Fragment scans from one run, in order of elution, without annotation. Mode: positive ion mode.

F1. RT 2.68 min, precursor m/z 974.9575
strong (>30%): 637.305
medium (5-30%): 974.960 659.287 654.331 639.310 638.309 581.243
weak (<5%): 660.288 655.335 582.245

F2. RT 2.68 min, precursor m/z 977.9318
strong (>30%): 660.291 659.287 637.305
medium (5-30%): 977.938 975.459 974.961 638.309 581.242
weak (<5%): 640.315 639.311

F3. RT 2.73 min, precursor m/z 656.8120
strong (>30%): 640.314 639.312 637.305 583.248
medium (5-30%): 656.810 638.308 584.251 582.245 581.242 527.185

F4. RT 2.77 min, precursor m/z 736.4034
strong (>30%): 736.409 637.303 581.243 525.180
medium (5-30%): 469.115 393.088 337.024
weak (<5%): 380.285 379.280

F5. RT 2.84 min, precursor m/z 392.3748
strong (>30%): 379.282
medium (5-30%): 392.375 357.304 339.288 150.025 149.023
weak (<5%): 167.034

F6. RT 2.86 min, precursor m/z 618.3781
strong (>30%): 618.376 589.326 88.113
medium (5-30%): 559.167 531.273
weak (<5%): 589.450 119.086 88.076

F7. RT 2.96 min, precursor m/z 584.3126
strong (>30%): 584.313 539.253
medium (5-30%): 483.194 159.079
weak (<5%): 556.272 231.077 175.014

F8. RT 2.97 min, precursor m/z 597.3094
strong (>30%): 597.307 584.311 539.255
medium (5-30%): 483.192 455.131 159.080 59.062
weak (<5%): 584.393 584.211 537.272

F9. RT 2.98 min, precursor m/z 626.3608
strong (>30%): 626.357 616.175
medium (5-30%): 557.162 88.112

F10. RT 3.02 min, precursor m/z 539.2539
strong (>30%): 539.260 521.380 184.072 159.079
medium (5-30%): 483.183 468.349 468.318 379.279 185.077 175.014

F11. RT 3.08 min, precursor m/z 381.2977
strong (>30%): 381.295 284.295
weak (<5%): 296.979 284.335

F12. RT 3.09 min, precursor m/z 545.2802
strong (>30%): 545.275 435.170 229.003
medium (5-30%): 431.386 379.108 183.041
weak (<5%): 184.071 165.030

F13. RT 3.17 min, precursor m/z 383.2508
strong (>30%): 383.254 359.247 345.298 341.236 327.289
medium (5-30%): 323.224 271.262 253.253
weak (<5%): 362.328 351.304

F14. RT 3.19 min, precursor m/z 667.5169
strong (>30%): 667.516 597.400 219.174
medium (5-30%): 607.494 359.246 345.230 341.235 327.220
weak (<5%): 309.209 203.142

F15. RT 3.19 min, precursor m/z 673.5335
strong (>30%): 673.533 667.517 329.242
medium (5-30%): 607.496 597.403 367.280 359.248 345.231 341.236 327.219

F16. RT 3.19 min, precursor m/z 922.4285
strong (>30%): 922.431 656.169 367.283
medium (5-30%): 638.157
weak (<5%): 711.573 594.169

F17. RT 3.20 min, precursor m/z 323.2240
strong (>30%): 323.225 302.303
medium (5-30%): 285.303 285.173
weak (<5%): 267.159 56.968

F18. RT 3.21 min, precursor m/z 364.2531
strong (>30%): 359.246 347.306 341.236 329.297
medium (5-30%): 355.236 327.287 255.257 254.259 253.247
weak (<5%): 328.294

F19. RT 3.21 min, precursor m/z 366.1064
strong (>30%): 359.246 347.306 341.236 329.297
medium (5-30%): 364.278 364.202 355.254 328.256 254.260 241.115

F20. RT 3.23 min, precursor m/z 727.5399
strong (>30%): 667.518 616.175
medium (5-30%): 727.541 607.497 557.164 552.401 443.268 383.247 327.221
weak (<5%): 341.236

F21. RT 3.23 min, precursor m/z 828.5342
strong (>30%): 828.538 667.517
medium (5-30%): 616.175 443.268 345.232 327.220 184.072
weak (<5%): 727.542 607.501 383.250

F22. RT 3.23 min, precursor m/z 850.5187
strong (>30%): 850.519 828.537
medium (5-30%): 791.444 667.515 667.454 184.073

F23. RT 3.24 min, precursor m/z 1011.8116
strong (>30%): 1011.812 850.514 667.517
medium (5-30%): 828.537 791.448 727.536 667.452

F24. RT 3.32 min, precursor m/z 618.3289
strong (>30%): 618.329
medium (5-30%): 367.281
weak (<5%): 559.168 558.159 500.154

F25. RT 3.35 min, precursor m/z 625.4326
strong (>30%): 625.432 219.174
medium (5-30%): 597.399
weak (<5%): 580.375 521.208 432.392 203.140

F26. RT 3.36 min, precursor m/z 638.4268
strong (>30%): 638.427 625.431 582.281
medium (5-30%): 621.306 581.279 526.220 354.190 353.190 165.030 59.062

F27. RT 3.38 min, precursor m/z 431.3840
strong (>30%): 431.382 391.283 149.023
medium (5-30%): 408.310 279.162 250.177 244.191 236.166 228.196 167.032

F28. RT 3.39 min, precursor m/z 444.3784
strong (>30%): 444.377 436.343 391.283 149.024 59.063
medium (5-30%): 436.225 427.307 279.159 167.036
weak (<5%): 436.261

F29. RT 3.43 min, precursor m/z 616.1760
strong (>30%): 616.177
medium (5-30%): 578.417 557.163
weak (<5%): 560.408 184.073

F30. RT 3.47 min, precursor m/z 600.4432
strong (>30%): 600.451 565.243 177.090
medium (5-30%): 582.275 541.321 509.182 453.121 425.324 415.246 279.116

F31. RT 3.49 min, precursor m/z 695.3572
strong (>30%): 695.359 682.363
medium (5-30%): 637.329 59.062
weak (<5%): 665.341 581.276 580.537

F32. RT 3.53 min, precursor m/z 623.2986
strong (>30%): 623.300
medium (5-30%): 403.344 403.233 385.332 59.062
weak (<5%): 563.325 563.219 519.812 492.241 413.262

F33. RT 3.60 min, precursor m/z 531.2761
strong (>30%): 531.272 436.339 391.283 119.086
medium (5-30%): 411.182 397.199 279.159 263.122 149.023 133.064

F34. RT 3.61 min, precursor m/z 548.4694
strong (>30%): 531.275
medium (5-30%): 548.467 531.436 397.202 279.231 251.199 133.064 119.085
weak (<5%): 411.178 307.117

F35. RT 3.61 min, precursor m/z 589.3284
strong (>30%): 589.325 531.271
medium (5-30%): 548.467 548.399 531.447 397.200 279.232 251.203 59.062
weak (<5%): 531.430

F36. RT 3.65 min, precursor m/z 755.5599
strong (>30%): 755.559 738.533 702.512 498.285 480.276
medium (5-30%): 462.265 355.261 337.252 177.090 126.022

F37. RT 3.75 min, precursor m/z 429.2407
strong (>30%): 429.239
medium (5-30%): 359.315 341.304
weak (<5%): 384.336 383.329 322.900 285.282 267.267 184.073 165.090

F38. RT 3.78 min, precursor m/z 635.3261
strong (>30%): 635.325
medium (5-30%): 618.178 579.268 523.200 490.391 478.391 467.140
weak (<5%): 271.210 219.174 163.113

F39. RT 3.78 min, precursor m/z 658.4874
strong (>30%): 658.488 177.090
medium (5-30%): 635.323 617.177
weak (<5%): 635.450 618.175 579.265 523.195 459.255 133.064

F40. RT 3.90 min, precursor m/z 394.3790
strong (>30%): 59.062
medium (5-30%): 394.376 377.325 374.282 336.327 319.297 195.121 151.027 150.027 149.023

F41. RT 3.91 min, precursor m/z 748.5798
strong (>30%): 413.265
medium (5-30%): 748.587 564.437 358.307

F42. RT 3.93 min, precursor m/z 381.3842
strong (>30%): 381.382 341.353
medium (5-30%): 341.092 336.326 319.302 208.964
weak (<5%): 195.129 190.955 156.140 130.159

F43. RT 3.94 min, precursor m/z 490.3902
strong (>30%): 490.389 381.385 381.300 100.113
medium (5-30%): 371.239 341.353 341.093 336.321 319.295 83.087

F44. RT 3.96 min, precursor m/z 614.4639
strong (>30%): 614.462 559.471 177.090
medium (5-30%): 576.495 555.169 279.232
weak (<5%): 576.331 541.463 415.228 133.064

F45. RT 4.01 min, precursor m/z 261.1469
strong (>30%): 196.051 196.018 178.048 177.041 177.005 159.015 158.011 134.992 99.980 98.976

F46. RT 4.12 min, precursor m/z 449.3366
strong (>30%): 449.337 59.062
medium (5-30%): 436.339 391.283 149.023

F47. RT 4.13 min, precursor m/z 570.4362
strong (>30%): 570.437 449.336 177.090
medium (5-30%): 371.206 133.064
weak (<5%): 553.410 413.271

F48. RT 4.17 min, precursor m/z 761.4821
strong (>30%): 761.484 219.174
medium (5-30%): 744.456 478.386
weak (<5%): 688.392 436.340 184.073 179.105

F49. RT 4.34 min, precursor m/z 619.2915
strong (>30%): 619.294
medium (5-30%): 602.415 589.286 563.232 543.341
weak (<5%): 602.478 533.221 417.220 361.159 117.010

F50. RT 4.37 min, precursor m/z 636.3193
strong (>30%): 619.294
medium (5-30%): 636.319 589.280 430.389
weak (<5%): 563.230

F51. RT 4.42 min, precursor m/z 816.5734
strong (>30%): 816.571
medium (5-30%): 788.540 184.072
weak (<5%): 798.556 788.606 770.534

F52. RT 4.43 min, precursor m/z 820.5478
strong (>30%): 820.557
medium (5-30%): 816.569 184.073
weak (<5%): 802.585 185.076

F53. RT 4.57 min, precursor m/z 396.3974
strong (>30%): 59.063
medium (5-30%): 396.395 338.342

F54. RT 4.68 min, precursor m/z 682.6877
strong (>30%): 622.313
medium (5-30%): 623.314 621.309 566.250 510.189 509.184 473.318 361.193
weak (<5%): 565.245 454.125

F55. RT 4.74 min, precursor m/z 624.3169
strong (>30%): 624.319
medium (5-30%): 568.255 567.254 512.194 511.190
weak (<5%): 510.188 456.132 455.127 280.119 272.208

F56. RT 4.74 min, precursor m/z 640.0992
strong (>30%): 623.315
medium (5-30%): 622.314 567.255 566.252 511.192 510.190
weak (<5%): 509.186 455.129 454.127 336.181

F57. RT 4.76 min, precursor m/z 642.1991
strong (>30%): 625.321 624.319
medium (5-30%): 569.260 568.257 513.195 512.193 511.190
weak (<5%): 567.251 456.130 455.127

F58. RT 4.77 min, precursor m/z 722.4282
strong (>30%): 722.427 621.310
medium (5-30%): 565.246 509.185 102.128
weak (<5%): 666.365

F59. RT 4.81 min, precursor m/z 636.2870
strong (>30%): 594.449
medium (5-30%): 621.307 619.293 576.437 397.386 184.074
weak (<5%): 337.156

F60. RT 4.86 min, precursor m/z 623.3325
strong (>30%): 567.253 511.190 510.188
medium (5-30%): 566.250 455.128 454.125 336.180 280.117 224.055 223.051

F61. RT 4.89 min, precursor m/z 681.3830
strong (>30%): 621.309
medium (5-30%): 565.246 509.184
weak (<5%): 622.316 453.121 335.176

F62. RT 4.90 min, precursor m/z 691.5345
strong (>30%): 691.537 681.366 621.306 184.072
medium (5-30%): 565.245 509.184
weak (<5%): 622.312 453.120 71.062

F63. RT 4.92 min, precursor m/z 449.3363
strong (>30%): 449.336 441.298 59.062
medium (5-30%): 391.283 149.021
weak (<5%): 391.315

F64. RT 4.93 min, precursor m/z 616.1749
strong (>30%): 616.176
medium (5-30%): 590.477 557.159 352.249 334.241
weak (<5%): 614.205 590.389 572.479 449.336 441.294

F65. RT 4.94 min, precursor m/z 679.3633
strong (>30%): 679.363 643.291
medium (5-30%): 59.063
weak (<5%): 626.413 616.176

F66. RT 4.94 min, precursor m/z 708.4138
strong (>30%): 708.415
medium (5-30%): 679.361 88.113
weak (<5%): 643.290

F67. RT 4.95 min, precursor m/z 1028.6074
strong (>30%): 774.560 638.338 621.311 391.285
medium (5-30%): 1028.615 708.415 565.243 184.073 149.023
weak (<5%): 279.160

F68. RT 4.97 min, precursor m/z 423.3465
strong (>30%): 423.343 419.314 405.333 177.092 151.076 149.022
medium (5-30%): 391.325 355.298 307.222 165.090

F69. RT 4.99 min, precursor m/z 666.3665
strong (>30%): 666.367 621.310
medium (5-30%): 642.438 625.410
weak (<5%): 643.291 607.400 565.246 509.181 505.353

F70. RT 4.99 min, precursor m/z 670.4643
strong (>30%): 670.464 666.367 621.309
medium (5-30%): 625.407 565.244 509.186
weak (<5%): 642.445 385.296

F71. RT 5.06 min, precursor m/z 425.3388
strong (>30%): 425.340 354.374
medium (5-30%): 393.290 284.298 151.028 150.027 149.024
weak (<5%): 393.222

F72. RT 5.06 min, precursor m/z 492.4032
strong (>30%): 492.402 475.294 463.392 425.337 102.127
medium (5-30%): 463.372 445.374 425.354 419.227 363.167

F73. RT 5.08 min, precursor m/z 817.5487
strong (>30%): 817.553
medium (5-30%): 800.577 800.525 758.569 744.454 688.393 470.227 219.174 184.073 179.106

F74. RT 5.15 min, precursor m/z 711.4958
strong (>30%): 711.494 675.543 184.073
medium (5-30%): 616.175
weak (<5%): 675.423 59.062

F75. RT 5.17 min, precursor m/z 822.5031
strong (>30%): 822.502 816.571
medium (5-30%): 184.072
weak (<5%): 798.560 780.548 763.486 756.544 639.492 604.333 386.165

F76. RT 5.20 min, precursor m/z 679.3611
strong (>30%): 679.364
medium (5-30%): 417.159 59.063
weak (<5%): 619.185 487.355 487.240 445.372 361.102 305.037 165.029

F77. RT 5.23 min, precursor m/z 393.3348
strong (>30%): 393.332 383.329 151.027 150.025 149.023
medium (5-30%): 169.038 168.036 167.032 71.086
weak (<5%): 348.332

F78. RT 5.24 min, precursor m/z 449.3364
strong (>30%): 449.337 59.062
medium (5-30%): 393.329 393.288
weak (<5%): 150.026 149.022

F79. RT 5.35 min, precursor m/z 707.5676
strong (>30%): 707.567 625.519
medium (5-30%): 648.489 524.508 523.263
weak (<5%): 625.408 625.356 621.339 494.479 339.291

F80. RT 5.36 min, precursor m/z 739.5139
strong (>30%): 739.511
medium (5-30%): 707.566 680.440 648.492
weak (<5%): 625.515 556.455 524.500 523.262 503.290 162.955

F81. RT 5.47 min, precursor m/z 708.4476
strong (>30%): 708.448 701.560 184.073
medium (5-30%): 621.345 88.113

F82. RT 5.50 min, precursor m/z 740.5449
strong (>30%): 689.558 184.073
medium (5-30%): 740.542

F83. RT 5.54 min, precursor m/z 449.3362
strong (>30%): 431.379 59.063
medium (5-30%): 431.351 429.370
weak (<5%): 431.273 289.190 166.092 165.091 150.026 149.021

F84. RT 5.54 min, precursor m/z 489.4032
strong (>30%): 449.349
medium (5-30%): 489.398 449.439 431.380 431.349 429.376 59.062
weak (<5%): 99.094

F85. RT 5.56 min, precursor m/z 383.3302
strong (>30%): 383.329
medium (5-30%): 366.370 279.092 219.057 149.026
weak (<5%): 349.348 195.054 195.016 175.112 149.131

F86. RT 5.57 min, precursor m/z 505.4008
strong (>30%): 505.403 445.365 383.332 59.062
medium (5-30%): 445.415 445.257 428.385 428.366 204.131 203.128

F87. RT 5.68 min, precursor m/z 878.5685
strong (>30%): 878.563 829.580
medium (5-30%): 804.550 184.072
weak (<5%): 862.601 862.558 860.607 819.483 695.489 601.514

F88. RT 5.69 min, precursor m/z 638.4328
strong (>30%): 638.436 621.307 88.112
medium (5-30%): 565.245 509.185 453.122
weak (<5%): 335.177

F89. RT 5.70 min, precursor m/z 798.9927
strong (>30%): 784.572
medium (5-30%): 752.522 391.286 219.174 184.071
weak (<5%): 693.439

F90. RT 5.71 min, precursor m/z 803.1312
strong (>30%): 220.178 219.174
medium (5-30%): 786.532 785.528 221.180

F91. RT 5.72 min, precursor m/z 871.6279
strong (>30%): 854.569 184.073
weak (<5%): 88.113

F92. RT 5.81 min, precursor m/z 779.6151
strong (>30%): 720.464 596.471 184.072
medium (5-30%): 777.040 756.551 719.460 595.468 574.490 146.981
weak (<5%): 757.555

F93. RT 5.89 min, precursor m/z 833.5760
strong (>30%): 833.577
medium (5-30%): 830.565 184.073
weak (<5%): 186.076 185.076

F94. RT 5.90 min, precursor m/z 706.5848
strong (>30%): 706.582 184.073
medium (5-30%): 186.077 185.076
weak (<5%): 703.570 124.999

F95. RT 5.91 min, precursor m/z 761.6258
strong (>30%): 725.553 703.572 666.482 542.489
medium (5-30%): 184.072

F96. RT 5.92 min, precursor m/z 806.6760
strong (>30%): 184.073
medium (5-30%): 803.986 184.960 125.000
weak (<5%): 520.338 185.167 185.066 184.864

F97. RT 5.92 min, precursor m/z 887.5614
strong (>30%): 806.567 627.533 184.073
medium (5-30%): 887.559 341.305
weak (<5%): 124.999

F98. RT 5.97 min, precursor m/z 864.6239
strong (>30%): 806.568
medium (5-30%): 864.619 828.549 184.072

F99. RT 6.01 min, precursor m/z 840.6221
strong (>30%): 782.569
medium (5-30%): 840.619 818.567 184.073

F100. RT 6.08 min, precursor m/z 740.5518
strong (>30%): 740.546 599.502
medium (5-30%): 729.587 184.073

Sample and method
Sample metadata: run type: pooled QC
Data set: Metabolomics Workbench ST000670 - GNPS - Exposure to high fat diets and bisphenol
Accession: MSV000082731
